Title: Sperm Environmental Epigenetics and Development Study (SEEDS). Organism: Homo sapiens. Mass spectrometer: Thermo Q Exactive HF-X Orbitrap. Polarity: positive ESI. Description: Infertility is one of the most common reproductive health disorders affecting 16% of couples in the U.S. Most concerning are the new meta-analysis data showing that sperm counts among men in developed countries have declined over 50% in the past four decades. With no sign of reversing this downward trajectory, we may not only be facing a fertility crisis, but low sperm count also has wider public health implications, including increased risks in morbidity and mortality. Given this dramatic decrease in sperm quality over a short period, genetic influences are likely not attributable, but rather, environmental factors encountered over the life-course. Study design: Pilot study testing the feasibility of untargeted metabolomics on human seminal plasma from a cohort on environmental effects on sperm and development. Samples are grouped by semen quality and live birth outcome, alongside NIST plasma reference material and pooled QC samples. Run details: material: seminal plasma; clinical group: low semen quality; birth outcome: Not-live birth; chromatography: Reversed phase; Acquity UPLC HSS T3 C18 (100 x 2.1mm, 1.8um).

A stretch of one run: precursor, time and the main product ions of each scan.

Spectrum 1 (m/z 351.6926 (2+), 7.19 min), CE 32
strong (>30%): 86.096 132.102
medium (5-30%): 84.045 115.050 193.419 240.095 334.246 401.605

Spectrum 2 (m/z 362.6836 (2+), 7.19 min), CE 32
strong (>30%): 86.097 132.102
medium (5-30%): 53.958 77.836 87.055 115.050 156.071 283.140 379.539 452.184 480.184 565.267 593.263 610.317

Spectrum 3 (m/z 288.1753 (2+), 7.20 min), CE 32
strong (>30%): 84.081 272.620 279.170 288.175
medium (5-30%): 67.054 81.070 85.064 110.072 129.102 156.076 209.092 237.140 258.147 263.614 265.172 270.659 279.671 314.215 332.219 411.228 429.237 447.249

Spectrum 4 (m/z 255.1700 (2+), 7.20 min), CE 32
strong (>30%): 114.103 215.165 237.160 246.165
medium (5-30%): 70.065 81.070 99.081 145.123 159.119 167.118 168.126 174.126 181.115 188.123 224.170 228.156 236.652 237.661 241.036 246.665 290.211 349.258

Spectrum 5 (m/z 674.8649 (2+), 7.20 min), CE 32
strong (>30%): 110.071 129.102 136.076 147.077 275.172 674.862
medium (5-30%): 101.071 120.081 130.050 171.113 228.135 250.120 292.164 353.183 438.233 552.279 571.284 665.361 666.360 684.372 778.441 906.492

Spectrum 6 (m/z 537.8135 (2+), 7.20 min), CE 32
strong (>30%): 84.045 86.097 110.071 201.124 537.813
medium (5-30%): 83.060 84.081 88.039 101.071 120.081 129.102 132.101 155.093 186.124 470.290 514.278 520.294 522.277 528.804 529.302 809.502 937.554

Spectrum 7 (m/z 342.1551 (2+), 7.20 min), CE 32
strong (>30%): 86.096 342.151
medium (5-30%): 54.313 84.081 110.071 112.112 154.831 156.076 201.123 206.070 216.544 220.068 262.612 285.613 286.116 304.639 333.147 540.210

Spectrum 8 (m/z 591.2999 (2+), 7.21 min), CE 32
strong (>30%): 84.045 86.097 110.072 120.081 129.102
medium (5-30%): 84.081 101.071 102.055 130.050 136.076 141.066 147.077 156.078 159.076 185.165 187.071 201.124 573.295 582.290 596.349 724.407 995.518

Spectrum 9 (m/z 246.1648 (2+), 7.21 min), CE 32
strong (>30%): 183.912 199.944 217.954 237.159
medium (5-30%): 70.065 81.070 86.097 87.100 114.102 168.126 181.115 185.928 188.124 201.922 203.941 213.960 214.157 215.166 228.153 231.972 237.661 246.168

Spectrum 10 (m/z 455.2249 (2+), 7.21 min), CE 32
strong (>30%): 84.045 86.096 101.071 110.072 132.103 136.089 164.082 243.136 277.168
medium (5-30%): 70.066 84.081 129.066 129.102 156.077 197.129 242.149 249.173 316.645 354.164 391.214 460.228 606.282

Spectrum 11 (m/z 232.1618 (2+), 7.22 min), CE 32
strong (>30%): 55.055 84.081 119.049 151.117 165.115 188.118 200.154 200.655 214.088 345.257
medium (5-30%): 85.028 114.055 143.071 153.103 165.618 174.121 179.130 183.912 191.150 223.157 224.183 316.227

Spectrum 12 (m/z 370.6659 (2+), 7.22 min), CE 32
strong (>30%): 84.045 86.097 101.071 110.072 128.082 129.066 146.093 222.087 238.106 239.114 240.099 257.122 314.124 352.193
medium (5-30%): 98.097 110.994 204.826 211.121 221.080 234.580 353.189 564.685
